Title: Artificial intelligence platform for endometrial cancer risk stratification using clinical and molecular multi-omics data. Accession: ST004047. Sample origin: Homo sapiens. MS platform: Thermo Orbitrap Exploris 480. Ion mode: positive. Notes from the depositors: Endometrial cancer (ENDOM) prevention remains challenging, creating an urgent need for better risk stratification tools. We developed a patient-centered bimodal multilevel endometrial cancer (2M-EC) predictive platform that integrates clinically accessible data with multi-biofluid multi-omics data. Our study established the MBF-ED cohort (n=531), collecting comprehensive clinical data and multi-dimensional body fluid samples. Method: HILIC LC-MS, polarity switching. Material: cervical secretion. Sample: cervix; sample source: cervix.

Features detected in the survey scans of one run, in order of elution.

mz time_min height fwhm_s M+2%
445.288 3.09 1.1e6 12 -
361.992 3.09 1.1e6 11 -
832.569 3.09 9.8e5 11 -
411.231 3.09 9.5e5 6 -
368.279 3.09 7.5e5 12 -
454.389 3.09 6.6e5 3 -
774.525 3.09 5.3e5 9 -
856.568 3.09 4.8e5 9 -
700.453 3.09 4.6e5 5 -
727.463 3.09 3.5e5 5 -
524.334 3.09 3.5e5 3 -
260.053 3.09 2.5e5 3 -
676.546 3.09 2.4e5 6 -
318.279 3.09 2.4e5 17 -
371.299 3.09 2.3e5 5 -
508.303 3.11 1.3e6 3 -
709.823 3.11 1.0e6 7 -
367.284 3.11 1.0e6 5 -
686.442 3.11 9.9e5 8 -
852.536 3.11 3.7e5 11 -
370.089 3.11 3.6e5 11 -
301.121 3.11 3.3e5 4 -
96.044 3.11 3.2e5 11 -
337.293 3.11 2.8e5 15 -
113.071 3.11 2.5e5 7 -
115.087 3.11 2.4e5 7 -
830.556 3.12 1.4e6 11 -
448.342 3.12 7.1e5 4 -
672.424 3.12 6.9e5 7 -
268.264 3.12 6.2e5 6 -
685.803 3.12 5.8e5 6 -
700.482 3.12 4.7e5 5 -
528.270 3.12 4.4e5 4 -
810.526 3.12 4.2e5 11 -
114.091 3.12 3.4e5 19 -
424.326 3.12 3.0e5 9 -
219.174 3.12 2.7e5 7 -
668.381 3.12 2.2e5 8 -
650.441 3.13 9.6e5 6 -
365.268 3.13 6.4e5 4 -
80.948 3.13 5.1e5 24 -
452.372 3.13 4.7e5 5 -
687.444 3.13 3.8e5 9 -
497.359 3.13 3.2e5 5 -
593.276 3.13 3.1e5 15 -
443.327 3.13 2.6e5 4 -
633.424 3.13 2.5e5 7 -
132.102 3.14 1.4e6 9 -
555.321 3.14 9.6e5 11 -
506.288 3.14 7.8e5 4 -
279.171 3.14 5.2e5 7 -
496.357 3.14 5.1e5 5 -
715.405 3.14 4.4e5 4 -
371.326 3.14 3.9e5 5 -
674.438 3.14 3.7e5 5 -
410.311 3.14 3.4e5 21 -
120.081 3.14 3.1e5 31 -
675.437 3.14 2.8e5 7 -
752.983 3.14 2.6e5 5 -
743.819 3.14 2.3e5 21 -
111.055 3.15 2.4e6 43 -
112.896 3.15 1.3e6 26 -
699.432 3.15 7.6e5 5 -
724.495 3.15 7.6e5 7 -
155.154 3.15 6.9e5 7 -
804.539 3.15 6.5e5 13 -
844.534 3.15 5.8e5 7 -
114.893 3.15 5.1e5 20 -
408.277 3.15 3.4e5 5 -
507.666 3.15 3.1e5 7 -
288.290 3.15 2.8e5 11 -
658.407 3.15 2.5e5 5 -
98.919 3.15 2.4e5 13 -
88.112 3.15 2.4e5 45 -
357.238 3.16 1.8e6 8 -
649.419 3.16 1.6e6 7 -
663.433 3.16 9.5e5 5 -
96.922 3.16 6.2e5 27 -
577.303 3.16 5.7e5 11 -
652.416 3.16 5.0e5 6 -
172.094 3.16 4.5e5 26 -
581.306 3.16 4.0e5 20 -
339.228 3.16 4.0e5 6 -
125.071 3.16 3.8e5 44 -
162.059 3.16 3.5e5 5 -
150.128 3.16 2.3e5 5 -
828.541 3.17 6.6e5 5 -
646.408 3.17 5.5e5 5 -
647.404 3.17 5.4e5 6 -
874.581 3.17 4.0e5 16 -
414.358 3.17 3.5e5 3 -
635.404 3.17 3.4e5 4 -
170.118 3.17 3.1e5 11 -
110.071 3.17 2.7e5 17 -
709.458 3.17 2.7e5 11 -
510.452 3.17 2.6e5 5 -
402.296 3.17 2.5e5 9 -
540.310 3.18 2.1e6 13 -
739.508 3.18 8.8e5 5 -
190.050 3.18 7.8e5 6 -
739.842 3.18 5.1e5 7 -
458.788 3.18 4.1e5 12 -
395.194 3.18 4.0e5 9 -
596.334 3.18 3.8e5 3 -
848.561 3.18 3.7e5 27 -
600.473 3.18 3.3e5 21 -
279.084 3.18 3.2e5 11 -
100.039 3.18 3.0e5 29 -
845.535 3.18 2.3e5 10 -
127.073 3.20 1.4e6 8 -
467.301 3.20 1.3e6 9 -
379.220 3.20 1.1e6 8 -
341.243 3.20 7.7e5 26 -
478.315 3.20 4.2e5 5 -
429.242 3.20 3.5e5 11 -
280.264 3.20 3.1e5 22 -
160.060 3.20 2.3e5 3 -
572.334 3.21 1.4e6 5 17
208.039 3.21 1.3e6 7 -
708.455 3.21 9.4e5 7 -
468.325 3.21 7.2e5 5 -
596.276 3.21 5.5e5 23 -
482.420 3.21 4.7e5 5 -
209.059 3.21 4.5e5 7 -
488.311 3.21 3.7e5 13 -
715.154 3.21 3.3e5 5 -
636.387 3.21 2.7e5 6 -
559.140 3.21 2.5e5 4 -
621.387 3.22 2.5e6 6 -
550.350 3.22 1.4e6 5 19
580.302 3.22 1.0e6 18 -
317.189 3.22 8.7e5 5 -
739.173 3.22 6.0e5 7 -
226.082 3.22 4.8e5 8 -
643.369 3.22 4.8e5 6 -
203.015 3.22 3.6e5 8 -
174.185 3.22 3.4e5 6 -
201.139 3.22 3.4e5 5 -
607.371 3.22 3.4e5 8 -
230.021 3.22 2.9e5 6 -
218.989 3.22 2.7e5 7 -
620.392 3.22 2.6e5 12 -
659.343 3.22 2.5e5 6 -
594.316 3.22 2.3e5 4 -
479.395 3.23 1.4e6 9 -
413.268 3.23 8.7e5 6 -
456.405 3.23 8.5e5 5 -
576.269 3.23 7.1e5 6 25
113.046 3.23 6.7e5 23 -
624.387 3.23 6.5e5 5 -
730.164 3.23 4.7e5 3 -
558.319 3.23 4.6e5 5 -
753.848 3.23 4.6e5 6 -
646.476 3.23 3.5e5 7 -
592.244 3.23 2.7e5 3 -
381.251 3.23 2.7e5 4 -
636.422 3.23 2.7e5 11 -
476.373 3.23 2.5e5 4 -
459.290 3.23 2.3e5 10 -
240.232 3.24 2.8e6 7 -
343.295 3.24 2.0e6 6 -
554.288 3.24 1.9e6 6 -
548.335 3.24 1.2e6 6 -
225.160 3.24 7.6e5 11 -
556.302 3.24 4.9e5 6 -
455.392 3.24 3.8e5 5 -
731.471 3.24 3.1e5 15 -
730.832 3.24 3.0e5 3 -
568.243 3.25 6.9e5 7 -
97.040 3.25 5.2e5 39 -
563.265 3.25 3.6e5 9 -
492.990 3.25 3.4e5 10 -
222.097 3.25 2.5e5 10 -
610.371 3.25 2.3e5 3 -
552.269 3.26 1.5e6 5 -
389.268 3.26 1.5e6 6 -
532.302 3.26 4.0e5 4 -
265.155 3.26 3.9e5 9 -
414.270 3.26 3.7e5 10 -
574.252 3.26 3.6e5 5 -
754.517 3.26 3.4e5 6 -
454.389 3.27 1.3e6 5 -
336.290 3.27 1.2e6 9 -
378.334 3.27 1.0e6 11 -
730.467 3.27 8.0e5 10 -
524.335 3.27 5.3e5 5 -
590.225 3.27 3.0e5 5 -
382.220 3.27 2.9e5 24 -
590.512 3.27 2.7e5 5 -
367.284 3.28 2.7e6 6 -
508.303 3.28 2.7e6 6 -
448.342 3.28 1.7e6 5 -
227.007 3.28 1.4e6 7 -
452.373 3.28 9.3e5 5 -
768.523 3.28 4.9e5 4 -
616.177 3.28 4.7e5 14 -
546.260 3.28 4.5e5 6 -
233.096 3.28 3.6e5 14 -
769.193 3.28 3.6e5 5 -
868.530 3.28 2.9e5 16 -
825.648 3.28 2.8e5 3 -
440.373 3.28 2.6e5 6 -
391.284 3.28 2.5e5 4 -
82.945 3.28 2.4e5 13 -
506.288 3.29 1.8e6 5 -
358.295 3.29 1.4e6 4 -
450.358 3.29 9.5e5 5 -
126.022 3.29 6.6e5 8 -
847.552 3.29 5.2e5 7 -
960.595 3.29 3.1e5 7 -
258.956 3.29 2.9e5 7 -
372.311 3.31 2.5e6 4 -
489.314 3.31 1.6e6 11 -
365.268 3.31 1.3e6 5 -
242.982 3.31 9.6e5 7 -
108.056 3.31 6.0e5 36 -
122.081 3.31 4.9e5 35 -
730.594 3.31 3.4e5 3 -
370.243 3.31 3.3e5 23 -
544.244 3.31 2.7e5 4 -
550.252 3.31 2.6e5 3 -
725.809 3.31 2.6e5 26 -
162.066 3.31 2.4e5 27 -
752.482 3.32 9.2e5 8 -
528.270 3.32 8.1e5 5 -
128.143 3.32 8.1e5 10 -
385.306 3.32 5.3e5 13 -
480.801 3.32 5.0e5 7 -
768.858 3.32 4.3e5 5 -
388.226 3.32 3.7e5 7 -
163.050 3.32 3.4e5 33 -
74.060 3.32 3.2e5 35 -
89.035 3.32 3.2e5 33 -
783.532 3.32 2.4e5 5 -
446.326 3.32 2.4e5 5 -
181.170 3.32 2.3e5 15 -
846.548 3.33 1.1e6 16 -
414.358 3.33 6.4e5 5 -
759.849 3.33 3.8e5 10 -
316.042 3.33 3.2e5 18 -
254.139 3.33 2.6e5 21 -
412.342 3.33 2.5e5 4 -
725.558 3.34 1.3e6 3 -
507.666 3.34 6.1e5 7 -
341.268 3.34 5.2e5 7 -
237.196 3.34 3.8e5 27 -
366.285 3.34 3.5e5 13 -
835.593 3.34 2.5e5 21 -
723.541 3.35 1.3e6 4 -
422.326 3.35 1.2e6 5 -
168.138 3.35 1.0e6 7 -
328.212 3.35 1.0e6 21 -
296.259 3.35 8.2e5 20 -
128.071 3.35 8.1e5 5 -
245.186 3.35 7.8e5 11 -
236.126 3.35 7.6e5 7 -
465.380 3.35 5.7e5 6 -
109.076 3.35 5.7e5 5 -
594.377 3.35 4.7e5 10 -
100.076 3.35 4.4e5 22 -
308.243 3.35 4.3e5 17 -
81.045 3.35 4.3e5 45 -
155.082 3.35 4.2e5 5 -
196.133 3.35 4.1e5 7 -
352.269 3.35 4.1e5 14 -
99.092 3.35 4.0e5 32 -
88.051 3.35 3.9e5 19 -
279.232 3.35 3.6e5 15 -
783.200 3.35 3.6e5 4 -
109.101 3.35 3.4e5 16 -
137.071 3.35 3.2e5 54 -
664.458 3.35 2.7e5 18 -
102.091 3.35 2.7e5 16 -
337.260 3.35 2.5e5 5 -
511.327 3.36 1.4e6 16 -
386.326 3.36 6.8e5 9 -
292.227 3.36 4.9e5 37 -
502.814 3.36 4.5e5 10 -
153.139 3.36 3.9e5 6 -
159.076 3.36 3.1e5 17 -
564.438 3.36 2.4e5 11 -
151.112 3.36 2.3e5 9 -
371.290 3.36 2.3e5 3 -
398.327 3.37 3.6e6 5 -
155.054 3.37 1.5e6 7 -
811.669 3.37 1.3e6 6 -
675.543 3.37 1.1e6 4 -
150.128 3.37 5.5e5 8 -
84.045 3.37 4.2e5 37 -
809.652 3.37 3.6e5 5 -
833.650 3.37 3.5e5 5 -
798.542 3.37 3.4e5 5 -
666.471 3.37 2.8e5 3 -
884.607 3.37 2.8e5 5 -
520.509 3.37 2.7e5 3 -
72.081 3.37 2.6e5 21 -
590.322 3.37 2.5e5 7 -
394.295 3.38 1.9e6 5 -
813.683 3.38 9.3e5 7 -
775.845 3.38 8.9e5 18 -
522.676 3.38 5.8e5 5 -
673.527 3.38 4.8e5 3 -
590.454 3.38 4.5e5 12 -
303.174 3.38 3.1e5 5 -
229.155 3.38 2.9e5 5 -
80.050 3.38 2.6e5 25 -
396.311 3.39 9.9e5 5 -
511.829 3.39 8.4e5 12 -
365.134 3.39 4.5e5 12 -
123.989 3.39 4.1e5 6 -
269.150 3.39 4.1e5 9 -
785.653 3.39 3.5e5 4 -
676.487 3.39 3.1e5 27 -
128.082 3.39 2.7e5 20 -
835.665 3.39 2.7e5 3 -
1004.621 3.39 2.4e5 7 -
138.128 3.39 2.4e5 8 -
774.494 3.41 7.8e5 9 -
141.999 3.41 7.0e5 9 -
323.138 3.41 5.9e5 7 -
622.408 3.41 4.9e5 11 -
947.502 3.41 3.6e5 3 -
757.622 3.41 3.3e5 5 -
812.886 3.41 3.2e5 3 -
477.176 3.41 2.9e5 6 -
185.963 3.41 2.9e5 7 -
206.048 3.41 2.5e5 5 -
139.112 3.41 2.4e5 7 -
248.036 3.42 2.7e6 7 -
184.133 3.42 1.7e6 9 -
224.126 3.42 1.2e6 7 -
727.574 3.42 6.4e5 5 -
254.044 3.42 5.3e5 7 -
156.138 3.42 4.4e5 8 -
904.592 3.42 3.0e5 3 -
543.805 3.42 2.8e5 7 -
358.295 3.43 3.2e6 5 -
182.048 3.43 2.2e6 7 -
356.279 3.43 6.8e5 8 -
270.018 3.43 3.7e5 7 -
367.140 3.43 3.4e5 3 -
758.838 3.43 2.7e5 28 -
230.048 3.43 2.6e5 5 -
246.108 3.43 2.4e5 5 -
797.009 3.44 8.7e5 6 -
392.279 3.44 5.7e5 5 -
751.573 3.44 5.1e5 6 -
825.648 3.44 4.8e5 7 -
345.134 3.44 4.6e5 7 -
204.030 3.44 4.1e5 6 -
291.155 3.44 3.4e5 10 -
492.345 3.44 2.8e5 3 -
562.423 3.44 2.4e5 5 -
335.269 3.44 2.4e5 9 -
729.590 3.45 2.2e6 5 19
537.017 3.45 9.9e5 8 -
126.066 3.45 6.1e5 10 -
297.218 3.45 6.1e5 9 -
121.101 3.45 3.0e5 4 -
629.164 3.45 2.6e5 3 -
249.039 3.45 2.4e5 5 -
90.091 3.45 2.3e5 9 -
474.300 3.46 1.8e6 8 -
533.340 3.46 1.7e6 13 -
741.530 3.46 1.0e6 5 -
180.088 3.46 1.0e6 7 -
496.281 3.46 5.6e5 9 -
512.255 3.46 4.0e5 6 -
524.827 3.46 4.0e5 14 -
312.130 3.46 3.2e5 7 -
350.086 3.46 3.2e5 7 -
458.296 3.46 2.9e5 10 -
263.143 3.46 2.7e5 7 -
136.087 3.46 2.7e5 39 -
593.300 3.46 2.4e5 7 -
723.541 3.47 3.3e6 5 -
725.556 3.47 2.6e6 5 -
739.514 3.47 1.5e6 5 -
796.507 3.47 8.9e5 7 -
294.228 3.47 8.5e5 11 -
689.558 3.47 6.5e5 5 -
578.370 3.47 5.3e5 13 -
77.952 3.47 4.4e5 5 -
611.485 3.47 4.2e5 6 -
78.175 3.47 3.7e5 5 -
381.179 3.47 3.5e5 9 -
552.027 3.48 7.1e5 8 -
548.412 3.48 4.6e5 8 -
534.344 3.48 4.5e5 7 -
280.191 3.48 3.8e5 33 -
552.361 3.48 3.3e5 11 -
839.627 3.48 3.3e5 7 -
104.992 3.49 8.3e5 23 -
592.469 3.49 5.5e5 4 -
136.940 3.49 3.6e5 24 -
186.995 3.49 3.2e5 20 -
264.269 3.49 2.8e5 6 -
383.444 3.49 2.4e5 9 -
675.543 3.51 2.3e6 5 -
508.376 3.51 1.8e6 7 -
